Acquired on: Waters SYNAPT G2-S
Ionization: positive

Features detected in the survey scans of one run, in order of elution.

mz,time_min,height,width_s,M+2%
341.026,4.64,1.7e3,8,-
142.123,4.64,1.7e3,6,-
134.019,4.64,9.3e2,3,-
486.504,4.64,9.1e2,16,-
779.148,4.64,5.7e2,4,-
378.059,4.64,5.6e2,5,-
473.084,4.64,5.3e2,5,-
227.140,4.64,5.1e2,6,-
198.052,4.66,3.0e3,7,8
388.939,4.66,1.9e3,4,-
366.902,4.66,1.1e3,5,-
212.069,4.66,7.1e2,4,-
427.134,4.66,5.7e2,11,-
511.041,4.66,5.5e2,11,-
164.995,4.66,5.1e2,7,-
176.875,4.67,2.9e3,9,-
203.931,4.67,2.9e3,8,-
756.810,4.67,1.8e3,5,35
379.986,4.67,1.0e3,8,-
782.847,4.67,1.0e3,4,-
682.868,4.67,8.6e2,3,-
462.880,4.67,7.0e2,4,-
658.831,4.67,5.9e2,5,-
212.956,4.67,5.6e2,6,-
717.851,4.69,2.7e3,5,-
421.923,4.69,2.7e3,5,39
323.947,4.69,2.6e3,5,-
780.848,4.69,1.0e3,4,-
813.828,4.69,9.6e2,5,88
519.900,4.69,9.5e2,6,-
416.013,4.69,9.3e2,6,-
610.850,4.69,8.0e2,16,-
316.920,4.69,7.7e2,10,-
719.849,4.69,7.6e2,3,-
325.944,4.69,7.2e2,5,-
806.804,4.69,6.7e2,9,-
414.896,4.69,6.6e2,10,-
521.898,4.69,5.8e2,3,-
404.997,4.69,5.3e2,8,-
237.989,4.69,5.2e2,7,-
205.962,4.69,5.0e2,7,-
301.908,4.71,1.9e3,14,-
296.029,4.71,1.3e3,6,-
764.738,4.71,1.0e3,22,-
597.836,4.71,8.5e2,17,-
416.015,4.71,8.3e2,8,-
668.756,4.71,5.9e2,19,-
789.794,4.72,2.2e3,16,61
597.867,4.72,7.7e2,8,-
695.813,4.74,1.9e3,20,18
666.758,4.74,1.0e3,23,-
512.873,4.74,8.7e2,15,-
770.883,4.74,8.7e2,11,-
504.801,4.74,5.7e2,10,-
800.728,4.74,5.6e2,7,-
604.775,4.74,5.5e2,20,-
798.732,4.74,5.4e2,7,-
766.737,4.76,8.0e2,8,-
602.778,4.76,7.8e2,9,-
662.789,4.76,7.4e2,7,-
772.885,4.76,7.2e2,12,-
568.782,4.76,5.3e2,21,-
237.919,4.79,1.4e3,18,-
300.913,4.79,5.7e2,9,-
770.890,4.81,1.0e3,19,-
140.936,4.81,6.5e2,17,-
669.866,4.83,5.9e2,18,-
482.118,4.84,2.1e3,15,-
346.879,4.84,1.5e3,8,-
293.030,4.89,6.9e2,4,-
139.942,4.89,5.6e2,14,-
730.797,4.92,9.4e2,10,-
764.730,4.92,7.6e2,18,-
632.819,4.94,3.0e3,15,10
137.943,4.94,2.7e3,18,-
238.914,4.94,2.1e3,17,-
451.112,4.98,1.3e3,4,-
596.840,4.98,7.0e2,19,-
301.908,4.99,2.4e3,4,-
758.809,4.99,2.3e3,4,-
658.834,4.99,1.3e3,4,-
179.982,4.99,1.2e3,11,-
574.934,4.99,7.3e2,7,-
193.999,4.99,6.0e2,5,-
178.873,4.99,6.0e2,6,-
212.938,4.99,5.8e2,9,-
218.942,4.99,5.6e2,8,-
560.857,5.01,1.8e3,4,-
288.014,5.01,1.4e3,11,-
462.880,5.01,1.3e3,5,-
212.068,5.01,1.1e3,7,-
821.804,5.01,1.1e3,4,-
293.030,5.01,9.3e2,11,-
562.855,5.01,7.3e2,5,-
625.851,5.03,1.1e3,5,-
216.978,5.03,1.1e3,8,-
342.030,5.03,5.3e2,11,-
160.097,5.04,2.5e3,10,-
541.952,5.04,1.3e3,11,36
692.841,5.04,9.1e2,4,-
779.158,5.04,5.5e2,8,-
368.899,5.04,5.3e2,6,-
527.874,5.06,2.4e3,11,47
267.110,5.06,2.1e3,10,-
250.035,5.06,1.3e3,8,-
164.995,5.06,1.1e3,12,-
514.533,5.06,1.0e3,13,-
279.111,5.06,7.5e2,9,-
182.058,5.08,1.8e3,10,-
239.140,5.08,1.0e3,8,-
780.150,5.08,8.7e2,6,44
212.081,5.08,7.2e2,8,-
242.079,5.08,6.9e2,7,-
271.060,5.10,2.5e3,6,-
363.009,5.10,1.9e3,6,-
690.842,5.10,1.6e3,9,-
199.108,5.10,1.5e3,6,-
444.162,5.10,1.5e3,15,-
141.066,5.10,1.5e3,14,-
241.154,5.10,1.4e3,12,-
212.079,5.10,1.4e3,7,-
303.071,5.10,1.2e3,15,-
145.050,5.10,9.9e2,9,-
485.046,5.10,7.2e2,7,-
240.269,5.10,5.1e2,12,-
229.155,5.11,2.9e3,8,-
205.998,5.11,2.1e3,7,-
348.930,5.11,1.7e3,13,-
241.155,5.11,1.5e3,12,-
262.165,5.11,1.2e3,7,-
511.899,5.11,1.2e3,8,-
779.147,5.11,9.6e2,9,-
458.472,5.11,8.5e2,12,-
368.967,5.11,8.2e2,7,-
337.089,5.11,7.0e2,16,-
163.978,5.11,6.5e2,11,-
486.502,5.11,6.2e2,12,-
350.927,5.11,5.8e2,6,-
130.086,5.14,2.2e3,10,-
213.098,5.14,2.2e3,6,-
228.145,5.14,1.8e3,5,-
304.300,5.14,1.7e3,12,-
144.102,5.14,1.6e3,9,-
340.103,5.14,1.1e3,10,-
325.139,5.14,8.5e2,10,-
145.049,5.14,7.9e2,7,-
414.004,5.14,7.5e2,8,-
674.868,5.14,7.4e2,9,-
104.070,5.14,7.4e2,7,-
326.948,5.14,6.8e2,11,-
164.070,5.14,5.9e2,11,-
684.201,5.14,5.7e2,15,48
479.275,5.14,5.7e2,5,-
248.149,5.16,8.3e2,11,-
539.018,5.18,6.2e2,7,-
226.143,5.18,5.3e2,14,-
108.011,5.19,1.5e3,15,-
212.103,5.19,1.0e3,11,-
181.133,5.19,6.7e2,5,-
162.053,5.19,6.7e2,10,-
273.076,5.23,2.9e3,5,-
495.927,5.23,1.3e3,3,-
487.064,5.23,1.2e3,3,-
479.952,5.23,1.0e3,3,-
148.004,5.23,5.8e2,5,-
332.956,5.24,2.2e3,4,-
325.051,5.24,1.7e3,5,-
363.008,5.24,1.4e3,5,-
471.090,5.24,1.1e3,4,-
149.021,5.24,7.5e2,7,-
190.024,5.24,6.9e2,4,-
349.965,5.26,2.3e3,4,-
316.983,5.26,2.0e3,4,-
398.985,5.26,1.6e3,3,-
304.300,5.26,1.6e3,5,-
411.161,5.26,1.4e3,6,-
267.963,5.26,9.3e2,3,-
136.941,5.26,8.9e2,7,-
562.991,5.26,7.8e2,4,-
300.947,5.26,7.6e2,4,-
431.966,5.26,7.4e2,3,-
514.530,5.26,7.3e2,4,-
347.035,5.28,2.9e3,7,-
338.055,5.28,2.4e3,5,-
595.974,5.28,2.3e3,16,-
644.994,5.28,1.4e3,4,-
513.970,5.28,1.0e3,5,-
546.954,5.28,9.9e2,5,-
464.952,5.28,7.9e2,4,-
710.960,5.28,7.6e2,3,-
218.088,5.28,7.1e2,4,-
628.960,5.28,6.9e2,4,-
120.966,5.30,2.4e3,11,-
702.975,5.30,1.9e3,17,-
366.975,5.30,1.7e3,12,-
538.968,5.30,1.3e3,12,-
759.979,5.30,1.2e3,17,-
344.983,5.30,8.3e2,4,-
792.959,5.30,5.5e2,5,-
842.502,5.30,5.1e2,6,-
